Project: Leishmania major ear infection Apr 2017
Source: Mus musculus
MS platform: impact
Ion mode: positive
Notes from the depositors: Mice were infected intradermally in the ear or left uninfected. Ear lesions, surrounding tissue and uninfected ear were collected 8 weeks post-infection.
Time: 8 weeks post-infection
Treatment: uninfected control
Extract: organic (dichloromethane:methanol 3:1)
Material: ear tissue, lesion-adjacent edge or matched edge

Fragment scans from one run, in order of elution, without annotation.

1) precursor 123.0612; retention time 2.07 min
78.0420	27
78.9924	16
80.0584	100
84.9662	15
88.9909	10
90.9428	10
96.0519	33
97.0071	16
99.0287	19
104.0032	41
105.0718	12
106.9720	12
113.0077	13
115.9786	23
123.0600	40

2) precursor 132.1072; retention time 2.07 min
75.0287	7
84.9666	100
85.0085	6
86.1059	14
87.9629	6
90.9552	8
97.0154	12
102.9752	56
103.9910	6
104.0017	6
104.0150	7
104.9162	6
105.0039	5
105.9740	6
105.9977	11
115.9789	6
120.9869	8
125.9901	5

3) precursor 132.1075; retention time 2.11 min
76.9975	4
84.9660	100
86.9984	4
88.9583	4
94.9959	9
102.9768	16
104.0062	6
106.9695	12
110.9787	5
117.9631	4
120.9854	6
124.9838	11

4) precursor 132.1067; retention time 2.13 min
75.0323	5
84.9663	100
86.1025	6
88.0000	6
90.9509	5
97.0113	3
102.9756	20
104.0017	4
104.9112	5
106.0000	9
108.9914	4
112.9971	5
116.9381	4
120.9852	7
121.0236	5
124.1551	4
124.9784	9
125.0066	3

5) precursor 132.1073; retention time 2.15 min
77.0118	10
77.9864	13
79.0054	11
84.9671	100
86.1027	20
90.9076	11
94.9965	22
97.0004	9
102.9772	41
104.0015	33
105.0020	9
106.0025	10
113.9650	11
115.9782	20
116.9356	9
120.9846	11
122.0266	9
124.9818	37

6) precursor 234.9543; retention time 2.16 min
137.0204	6
149.0198	5
160.9044	6
166.0081	4
168.9309	7
168.9853	5
170.9693	5
174.9913	7
178.9187	8
186.9380	11
195.9177	6
198.9221	11
203.9348	5
204.9539	6
212.9640	5
213.9276	10
216.9437	11
234.9550	100

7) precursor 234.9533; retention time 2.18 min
84.0883	7
107.0558	6
135.0394	7
136.0481	6
139.0279	7
161.9231	5
174.9893	7
177.0128	5
185.9350	10
195.9885	11
198.9356	15
199.9403	6
201.9237	12
203.9416	15
204.9495	13
213.9175	6
216.9509	13
234.9529	100

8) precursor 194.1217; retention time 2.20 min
79.0604	4
84.9663	3
107.0554	69
108.0602	5
135.0228	3
135.0490	100
136.0520	7
188.9767	3
194.1192	12

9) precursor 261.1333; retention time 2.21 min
84.0506	14
126.9755	12
133.9856	29
136.0684	12
139.0148	11
142.9907	65
193.9531	12
200.9454	12
207.1311	11
209.0820	10
215.9368	10
216.9410	10
223.0521	10
234.9545	62
236.9488	26
244.9342	25
245.8967	10
261.1331	100

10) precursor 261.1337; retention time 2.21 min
84.0507	7
84.0875	25
85.0930	5
86.1020	5
110.0730	9
133.9827	19
142.9919	8
172.9703	6
174.9764	5
180.0892	5
183.0341	5
227.1239	7
234.9601	12
244.9436	9
248.9461	6
249.9509	5
252.9635	6
261.1321	100

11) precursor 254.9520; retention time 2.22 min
84.0878	16
91.0601	24
109.0869	12
147.1216	19
155.0417	11
169.1375	11
169.9389	34
183.9182	25
186.9376	20
198.9284	16
213.9147	19
214.9580	14
216.9467	12
233.0420	13
234.9557	100
235.9558	63
239.1485	16
252.9578	27

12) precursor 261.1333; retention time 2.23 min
84.0538	3
84.0876	6
106.9724	2
120.0854	3
124.9791	4
129.1036	2
133.9849	5
136.0949	2
142.9863	2
222.0897	2
227.8885	2
234.9539	11
236.9507	5
244.9366	3
248.9421	2
250.9401	2
254.9532	2
261.1336	100

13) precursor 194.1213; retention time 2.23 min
82.0789	7
83.0930	5
84.0913	5
95.0944	6
107.0529	26
108.0598	7
113.9922	6
118.9473	5
133.0658	5
135.0496	100
136.9554	7
142.9819	8
158.9973	7
170.9213	5
174.1405	7
174.9861	5
180.0300	6
194.1185	18

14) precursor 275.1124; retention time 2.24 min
84.0861	14
86.1046	19
91.0588	7
110.0755	8
115.0634	7
124.1152	9
139.0588	8
151.9227	8
161.0772	8
174.9890	7
186.1295	7
186.9374	8
216.9401	18
217.9471	9
234.9538	78
235.9587	10
252.9639	17
275.1105	100

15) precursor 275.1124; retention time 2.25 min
82.0722	6
84.0514	6
84.0919	6
84.9679	13
105.0806	5
121.0946	8
130.0712	6
155.0682	5
175.0642	5
186.9415	5
198.9284	6
216.9464	9
217.1087	13
234.9549	60
235.9629	9
236.9557	6
252.9650	9
275.1139	100

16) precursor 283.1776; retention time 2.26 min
83.0660	16
84.0869	69
86.1003	17
89.0667	100
103.0592	12
107.0578	11
107.0817	10
110.0764	32
120.0884	13
127.0934	13
129.1095	14
133.0937	13
156.0977	11
175.9881	10
232.9208	10
234.9587	14
244.1661	12
251.1578	10

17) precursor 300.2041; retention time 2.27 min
84.0494	22
84.0881	38
85.0722	26
86.1016	39
89.0665	100
91.0596	38
110.0819	31
120.0883	49
130.0546	24
136.0665	49
144.0463	20
177.1151	22
186.0940	20
192.9505	19
230.9325	19
283.1760	90
284.1830	30
295.1281	34

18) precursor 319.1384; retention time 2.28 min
83.0954	3
84.0501	3
84.0881	16
86.1030	9
88.0498	4
110.0772	6
111.0722	3
120.0874	8
143.1236	4
144.0538	4
163.0367	4
193.0995	3
229.0058	3
248.0948	4
261.1353	12
262.1411	3
281.9269	3
319.1384	100

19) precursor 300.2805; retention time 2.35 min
81.0758	27
84.0880	47
85.0575	18
109.0815	16
123.1208	21
127.0783	14
134.0772	24
139.0833	17
140.1478	81
153.0934	26
165.0934	16
209.1540	99
235.1706	100
248.9483	18
261.1887	26
263.7346	16
275.2007	34
300.2843	58

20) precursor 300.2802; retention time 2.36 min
79.0609	14
84.0879	39
85.0572	12
89.0657	12
95.0692	12
134.0757	27
140.1503	61
166.1613	12
171.1270	14
209.1547	73
213.0437	12
231.0548	20
235.1688	100
261.1871	15
262.1779	14
263.7368	17
275.2023	62
300.2798	53

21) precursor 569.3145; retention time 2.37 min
84.0870	2
86.1028	5
89.0676	5
109.0349	2
117.0575	2
123.0856	2
133.0920	4
136.0815	2
139.0605	2
145.0714	2
163.0271	2
177.1235	2
214.0286	2
234.1125	2
430.8470	2
487.8307	2
567.3015	12
569.3143	100

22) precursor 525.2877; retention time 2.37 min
84.0890	4
86.1036	5
89.0673	5
93.0539	2
102.0618	2
103.0477	2
111.0855	2
120.0874	8
129.1110	3
163.0329	2
184.0807	2
207.0560	3
251.0856	3
336.8834	2
522.2675	4
523.2665	11
523.3055	15
525.2892	100

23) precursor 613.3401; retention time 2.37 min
86.1020	6
89.0658	4
120.0876	8
125.0046	3
129.1068	4
130.0753	3
145.0201	3
181.0470	3
184.0792	3
192.0684	3
245.0778	3
266.0524	3
480.8581	3
491.8020	3
551.3062	3
577.0244	3
611.3464	14
613.3395	100

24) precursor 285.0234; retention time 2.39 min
80.0566	8
92.0560	100
93.0616	5
108.0504	53
110.0681	15
120.0622	5
130.0218	9
132.0182	4
156.0176	17
236.9934	4

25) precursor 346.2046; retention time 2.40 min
83.0933	4
84.0898	4
97.1072	4
103.0616	3
105.0556	3
114.1374	4
138.1344	3
155.0229	3
207.0555	3
226.2571	100
227.2596	9
256.1144	3
273.1733	7
279.1654	3
344.2891	4
346.2083	20

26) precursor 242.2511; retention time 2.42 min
81.0740	2
83.0912	1
85.0714	2
91.0608	3
95.0924	3
96.0973	2
97.0319	2
99.0865	2
109.1094	2
119.0902	1
143.0831	1
175.0314	2
179.1098	2
206.9642	1
215.0081	1
215.0230	1
226.2559	3
242.2511	100

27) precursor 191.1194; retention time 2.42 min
76.9350	48
81.9711	48
84.9761	58
91.0606	47
106.0676	55
107.0831	100
109.9949	53
121.0706	42
122.0667	67
127.0288	48
133.0109	41
134.0742	45
138.0539	44
142.0691	42
148.0315	47
150.0152	50
150.0963	82
161.0217	61

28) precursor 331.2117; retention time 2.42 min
83.0536	5
137.0652	5
139.0126	6
149.0123	5
166.9535	5
187.0111	5
192.0322	4
203.0271	5
209.0495	4
216.9806	6
219.0493	5
221.1509	4
232.9722	7
244.2174	5
290.1349	4
329.1534	4
329.1908	16
331.2109	100

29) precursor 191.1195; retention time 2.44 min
81.0622	52
82.0745	44
84.9663	83
92.0619	52
105.0469	37
107.0537	48
107.0782	100
117.0429	58
123.1193	35
124.0504	44
129.0250	35
133.0042	43
134.0662	83
144.9618	36
146.0595	38
149.0908	96
150.0958	58
152.0230	41

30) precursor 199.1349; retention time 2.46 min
76.0479	12
84.0894	11
86.0138	11
93.0751	13
98.1111	12
98.9805	16
106.0795	11
112.9850	12
114.9522	12
118.0446	16
156.9704	12
168.9865	12
173.0056	22
174.9798	100
176.9875	37
179.1093	12
184.0041	13
194.9938	13

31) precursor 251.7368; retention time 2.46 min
81.0779	18
86.0573	17
95.0068	17
116.0127	18
123.0909	16
124.0030	17
127.0777	34
139.0747	40
142.0767	20
172.9970	25
175.0334	23
184.0635	17
190.1111	17
193.1261	17
195.0994	20
201.0412	21
209.1560	100
251.7336	29

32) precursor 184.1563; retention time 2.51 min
79.0488	7
84.9669	33
85.0713	37
87.9767	6
91.0591	7
102.0969	26
102.9626	6
113.9683	7
116.9788	30
117.0116	6
120.9488	8
124.0580	7
143.0023	7
147.0385	11
150.9802	6
155.0514	7
156.1417	100
184.1563	7

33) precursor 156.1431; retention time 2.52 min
77.0000	10
77.0488	10
79.0616	19
84.9684	12
86.0092	40
92.9542	10
93.0235	12
95.0149	100
97.0145	13
102.0297	16
103.0632	9
107.0560	9
113.0713	9
120.0372	10
133.9913	22
139.1124	9
141.1718	10
148.9964	23

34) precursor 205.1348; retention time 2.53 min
81.0762	7
84.9673	15
94.0592	4
96.0870	3
97.0245	4
110.9827	5
115.0527	4
117.0419	3
118.0696	5
119.0921	4
134.0050	4
144.0014	4
160.0496	4
170.0600	4
171.0397	3
178.1232	26
184.0103	3
205.1347	100

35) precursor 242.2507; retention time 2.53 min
79.0615	48
81.0771	92
83.0549	27
83.0921	41
95.0897	18
97.1090	36
105.0581	14
121.1062	26
163.1474	15
180.1768	45
183.1813	87
184.1903	15
189.0472	20
198.1900	14
205.8537	15
226.1876	35
226.2680	14
242.2530	100

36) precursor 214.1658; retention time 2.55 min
75.0319	21
77.0179	10
79.0282	67
84.9668	100
95.0212	21
97.0556	19
102.9776	17
115.0620	13
117.0794	16
135.0888	17
136.0518	11
137.1007	11
155.1327	18
172.0823	11
191.1499	26
193.0324	13
193.9475	10
197.0124	11

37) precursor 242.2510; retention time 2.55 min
79.0610	49
83.0922	74
84.9654	22
91.0606	26
96.0888	20
100.1176	43
105.0526	19
119.0907	21
123.1223	21
126.0491	23
131.0135	19
142.1632	35
149.1362	19
157.0225	20
183.1794	48
186.2239	28
213.0429	19
242.2489	100

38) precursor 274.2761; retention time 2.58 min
79.0615	5
85.9749	4
88.0832	17
97.0711	6
105.0529	6
105.8753	4
108.0685	5
156.9986	7
195.0269	5
208.0268	5
223.0850	4
230.2494	5
233.0572	5
234.9525	10
237.0844	5
256.2641	20
266.9296	4
274.2764	100

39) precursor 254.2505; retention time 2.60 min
79.0613	25
81.0746	15
82.0718	64
83.0576	11
83.0928	11
86.0651	8
93.0745	13
105.0516	25
109.1043	11
120.0860	10
125.0289	8
135.0844	8
172.9820	10
179.1143	7
224.2356	26
236.2427	44
248.9554	8
254.2523	100

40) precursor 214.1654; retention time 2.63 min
75.0259	20
76.0357	16
77.0125	67
79.0283	100
80.0337	19
81.0072	14
84.9659	99
93.0230	13
93.0402	21
95.0232	15
107.0591	13
111.9608	13
115.0741	17
120.9865	17
131.0971	21
149.1333	14
157.0143	14
191.1527	24

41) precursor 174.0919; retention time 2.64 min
77.9970	10
86.0120	33
92.9129	9
95.0155	100
97.0132	15
98.9657	9
99.0095	14
100.0349	10
103.0116	12
104.0180	10
116.9741	13
122.0271	12
133.0662	15
142.0021	10
150.0199	10
150.9814	10
151.0779	9
157.0225	10

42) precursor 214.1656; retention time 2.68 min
75.0339	22
77.0131	29
79.0273	100
80.0289	32
81.0059	13
84.9653	72
93.0426	14
95.0219	37
97.0407	27
99.0688	16
116.0654	13
117.0744	20
124.0691	13
131.0966	21
151.9491	13
155.1244	33
173.1401	30
191.1525	33

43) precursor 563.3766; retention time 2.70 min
76.0271	2
86.1031	3
89.0664	2
95.0907	3
97.0730	2
125.0044	2
167.1269	2
179.1651	2
184.0794	5
184.8867	2
268.2666	3
270.2819	2
279.1234	2
311.2962	2
332.8741	2
455.1136	2
561.3572	17
563.3756	100

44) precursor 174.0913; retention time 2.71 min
77.0058	19
79.0287	12
79.0625	9
81.0041	10
82.0172	9
82.9832	10
86.0141	23
95.0161	100
102.0233	8
118.9903	7
122.0286	17
124.0574	18
133.0244	8
134.9822	10
150.9768	10
151.0784	14
159.0197	10
159.0822	8

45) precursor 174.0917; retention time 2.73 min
77.0075	16
79.0311	10
86.0115	23
95.0154	100
116.9761	12
118.9485	11
122.0259	12
133.0674	13
134.9812	17
142.0643	10
144.9824	10
150.0173	14
150.9796	10
151.0779	35
152.0135	10
152.9902	20
153.9934	10
167.0081	13

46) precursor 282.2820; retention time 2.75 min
79.0607	17
80.0590	5
81.0771	14
82.0718	23
83.0952	8
91.0610	3
93.0764	11
95.0549	4
95.0907	11
96.0877	7
105.0503	5
107.0918	3
121.1087	3
252.2721	32
253.2747	3
264.2692	18
265.2738	5
282.2822	100

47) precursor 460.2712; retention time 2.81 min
83.0559	3
91.0614	10
105.0776	3
107.0916	38
108.0945	5
117.0767	4
119.0672	5
119.0911	100
120.0947	10
133.0707	3
135.0853	26
415.2147	8

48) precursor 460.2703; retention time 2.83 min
83.0558	3
91.0616	17
105.0784	5
107.0911	43
108.0955	3
117.0761	4
119.0681	5
119.0909	100
120.0951	9
135.0854	22
184.0770	4
415.2169	6

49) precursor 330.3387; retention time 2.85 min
81.0781	1
85.1090	1
88.0824	22
89.0855	1
98.9913	1
102.0983	5
106.0922	11
268.3051	1
286.3156	3
312.3293	11
313.3335	1
314.3389	1
330.3383	100

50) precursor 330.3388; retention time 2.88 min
85.1081	1
88.0829	14
102.0973	3
104.1062	1
106.0929	4
119.0894	1
129.1053	1
154.9449	1
235.0867	1
246.9302	1
268.3352	1
286.3123	1
310.3107	3
311.2980	1
312.3273	11
313.3330	2
328.3223	1
330.3391	100

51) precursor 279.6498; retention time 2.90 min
79.0613	16
81.0769	17
86.1032	47
98.9908	18
104.1126	100
112.9965	14
118.9256	26
125.0065	31
136.9361	55
149.0163	15
154.9453	50
162.9511	16
172.9573	44
180.9589	22
184.0777	61
190.9668	57
198.9691	18
216.9831	23

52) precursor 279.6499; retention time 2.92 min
81.0766	16
86.1028	100
98.9894	9
104.1129	91
112.9955	16
118.9270	27
125.0064	33
131.0042	24
136.9363	56
154.9463	41
162.9524	14
172.9574	58
180.9606	25
184.0778	90
190.9671	63
198.9727	20
216.9807	38
228.9845	10

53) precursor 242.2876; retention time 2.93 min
77.0128	3
85.1076	10
91.0606	3
92.0217	6
104.0366	4
109.1136	5
119.0984	3
143.0030	3
156.0857	3
157.0100	3
159.0223	4
169.1189	3
171.0340	3
172.9543	3
190.9629	4
194.9110	3
201.0433	4
242.2861	100

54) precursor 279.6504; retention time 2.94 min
86.1038	59
93.0795	9
98.9901	10
104.1133	97
112.9967	26
118.9266	23
125.0053	61
131.0076	13
136.9369	59
154.9484	56
162.9525	12
172.9565	48
180.9637	22
184.0779	100
190.9669	64
198.9705	34
210.9702	14
216.9838	42

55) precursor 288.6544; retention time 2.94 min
81.0770	11
86.1031	25
91.0613	17
98.9894	12
104.1137	73
112.9994	15
118.9260	12
125.0043	35
131.0057	25
136.9354	74
154.9464	100
172.9570	48
184.0771	50
190.9665	76
198.9719	18
210.9744	14
216.9856	19
228.9803	23

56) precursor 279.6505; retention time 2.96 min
81.0768	30
86.1040	67
98.9906	32
104.1131	100
105.0761	12
112.9959	15
118.9275	22
125.0051	40
131.0055	21
136.9356	55
154.9469	54
162.9533	13
172.9576	48
180.9655	37
184.0761	91
190.9654	66
198.9702	23
216.9796	19

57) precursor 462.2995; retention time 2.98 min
79.0609	45
81.0773	50
84.0878	35
86.1041	24
95.0899	32
98.9896	26
105.0771	27
107.0924	24
119.0930	100
135.0845	21
155.0162	26
184.0767	38
290.2863	87
291.2886	42
308.2963	59
309.2979	25
444.2958	23
462.3018	95

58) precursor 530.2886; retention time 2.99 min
79.0616	82
81.0776	37
86.1034	38
91.0604	72
93.0764	44
95.0916	34
103.0450	21
104.1134	32
105.0506	18
105.0755	36
117.0749	14
119.0900	32
121.1080	13
157.0540	23
184.0773	26
389.2698	100
390.2701	28
530.2900	19

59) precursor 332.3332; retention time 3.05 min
91.0609	100
92.0637	5
240.2715	21
241.2768	3
332.3325	33

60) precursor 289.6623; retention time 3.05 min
79.0617	41
81.0757	19
86.1035	43
104.1144	100
118.9238	18
125.0039	72
131.0069	16
136.9360	64
140.9970	16
154.9472	64
154.9953	22
162.9504	16
172.9568	42
184.0776	81
190.9623	30
198.9702	28
216.9772	37
249.1895	18

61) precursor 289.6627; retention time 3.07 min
81.0753	19
86.1040	59
95.0902	19
98.9909	43
104.1121	100
118.9256	27
125.0037	65
131.0061	19
136.9348	38
154.9476	54
172.9567	64
180.9626	24
184.0768	64
190.9655	98
199.9391	19
216.9800	33
240.1071	16
272.9904	15

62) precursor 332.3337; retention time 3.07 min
91.0611	100
92.0652	6
240.2729	21
241.2774	3
332.3329	14

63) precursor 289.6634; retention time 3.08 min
86.1029	83
98.9885	18
104.1143	100
112.9980	25
117.0759	20
118.9296	32
125.0062	66
131.0053	30
136.9337	70
139.0353	25
149.0157	25
154.9461	67
172.9566	49
184.0752	45
190.9296	25
190.9653	48
228.9811	25
240.1036	36

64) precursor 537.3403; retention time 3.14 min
83.0182	3
86.1037	7
98.0395	3
104.1120	6
111.0470	4
125.0054	7
127.0410	3
155.0696	2
156.0795	3
171.0665	2
184.0772	17
186.0892	3
199.0964	3
215.0934	2
216.9807	2
228.9771	2
287.1488	3
537.3405	100

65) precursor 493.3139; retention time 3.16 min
83.0177	2
86.1029	45
87.1058	3
95.0928	4
98.9908	3
104.1132	31
112.0537	3
125.0055	42
127.0423	3
142.0643	3
154.9444	4
155.0733	3
172.9565	3
184.0772	57
185.0807	4
313.2774	3
421.2281	2
493.3147	100

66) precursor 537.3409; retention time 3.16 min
86.1036	17
87.1035	2
98.0418	3
104.1132	16
111.0482	5
125.0059	13
127.0411	3
136.9380	2
156.0824	5
172.9539	2
184.0769	16
186.0937	3
190.9668	5
193.0855	2
215.0924	2
215.9972	2
287.1499	3
537.3412	100

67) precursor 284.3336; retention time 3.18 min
79.0602	7
86.1037	15
98.9889	8
102.9347	9
104.1114	17
109.0734	9
117.0023	7
118.9266	8
136.9338	21
154.9487	28
158.9841	9
172.9573	45
181.0605	7
188.9290	8
199.9188	7
243.1315	7
268.2661	7
284.3343	100

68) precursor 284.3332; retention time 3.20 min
86.1014	16
107.0907	13
136.9364	21
138.9661	11
154.9463	18
172.9584	14
174.9684	11
175.0510	11
176.9476	11
190.9653	44
199.0135	11
216.9839	11
221.9267	11
228.9779	17
247.8920	10
249.0876	14
268.2558	14
284.3337	100

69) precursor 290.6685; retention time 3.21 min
77.0103	19
95.0906	17
104.1131	100
105.0779	30
119.0905	23
136.9375	68
154.9470	67
156.9773	22
172.9545	21
173.9271	35
174.9931	33
184.0745	57
190.9626	22
192.9582	17
198.9735	24
205.9001	16
213.9492	18
216.9866	17

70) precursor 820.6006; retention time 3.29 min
85.1082	20
86.1036	3
87.0502	7
89.0664	100
104.1138	5
117.0976	5
125.0049	6
133.0912	34
134.0969	3
169.2020	7
177.1166	15
184.0782	21
221.1393	5
817.5127	3
820.6027	15

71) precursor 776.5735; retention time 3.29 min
83.0923	4
85.1075	10
86.1038	11
87.0505	9
89.0666	100
90.0694	5
97.1093	4
104.1154	3
113.1362	3
125.0059	7
133.0918	33
169.1975	11
177.1162	17
184.0769	32
213.2248	6
257.2474	4
759.5444	4
776.5707	43

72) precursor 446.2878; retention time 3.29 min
85.1090	16
86.1047	22
89.0664	74
90.0683	21
133.0910	24
163.0315	17
181.0456	41
190.9658	30
207.0623	40
233.0721	39
251.0847	20
325.3117	57
341.2427	21
435.7957	17
443.2872	53
443.7759	27
444.2950	33
446.2866	100

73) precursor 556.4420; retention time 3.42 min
85.1088	16
87.0515	5
89.0666	100
90.0716	9
97.1071	5
104.1127	7
107.0724	4
133.0911	36
134.0925	5
172.9566	6
177.1132	14
184.0780	4
216.9903	4
257.2522	9
371.2337	10
539.4160	16
540.4169	8
556.4424	36

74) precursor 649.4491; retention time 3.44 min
81.0749	1
86.1033	12
89.0653	2
98.9913	2
104.1130	3
125.0046	10
184.0770	47
185.0801	4
649.4501	100
